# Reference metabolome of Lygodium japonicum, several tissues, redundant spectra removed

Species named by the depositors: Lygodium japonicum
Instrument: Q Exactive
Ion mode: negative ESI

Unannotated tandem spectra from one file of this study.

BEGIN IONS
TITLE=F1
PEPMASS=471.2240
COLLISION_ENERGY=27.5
59.0138 100
69.0347 2
69.0389 2
71.0139 3
73.0297 3
83.0142 1
89.0246 1
101.0245 4
113.0249 2
137.0966 1
161.0454 2
227.0687 1
399.1795 1
END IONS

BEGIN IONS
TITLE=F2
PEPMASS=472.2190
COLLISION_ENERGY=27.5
59.0138 22
69.0739 100
193.1879 9
298.1855 10
END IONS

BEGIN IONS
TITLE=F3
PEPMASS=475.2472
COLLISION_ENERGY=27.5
65.0034 67
82.0086 62
136.8757 70
214.9977 65
218.9420 79
257.7123 66
277.2181 100
341.3818 67
342.2612 61
END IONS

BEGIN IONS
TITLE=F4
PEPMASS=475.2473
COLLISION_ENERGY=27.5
54.9284 76
69.9114 79
110.0287 86
288.7350 100
310.7107 81
380.3342 96
417.3315 97
426.2408 96
END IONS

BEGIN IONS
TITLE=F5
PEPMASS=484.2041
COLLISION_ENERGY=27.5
59.0139 2
61.9884 100
END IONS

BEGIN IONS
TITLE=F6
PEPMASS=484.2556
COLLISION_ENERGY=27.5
59.0139 100
65.1595 18
206.5379 20
279.1998 22
406.4747 28
END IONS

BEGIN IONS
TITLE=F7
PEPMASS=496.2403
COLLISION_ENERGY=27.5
59.0138 1
61.9884 100
166.0510 2
END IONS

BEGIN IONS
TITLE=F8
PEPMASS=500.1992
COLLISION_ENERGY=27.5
59.0138 1
61.9884 100
71.0138 1
END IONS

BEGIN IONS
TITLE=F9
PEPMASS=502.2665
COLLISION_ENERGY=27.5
61.9884 100
75.8834 3
115.8551 3
133.0856 3
217.0298 4
228.9902 3
399.9756 4
END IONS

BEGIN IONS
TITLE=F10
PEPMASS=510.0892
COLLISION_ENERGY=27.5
57.9176 3
59.0138 8
61.9884 84
214.8355 3
227.0353 30
255.0301 47
255.9818 4
256.0364 5
284.0327 61
285.0392 21
447.0935 100
448.0967 10
END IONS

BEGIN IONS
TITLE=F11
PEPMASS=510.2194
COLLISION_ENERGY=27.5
59.0138 1
61.9883 100
71.0138 1
END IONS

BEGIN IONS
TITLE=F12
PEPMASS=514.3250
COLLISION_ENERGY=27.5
61.9884 100
69.1283 1
END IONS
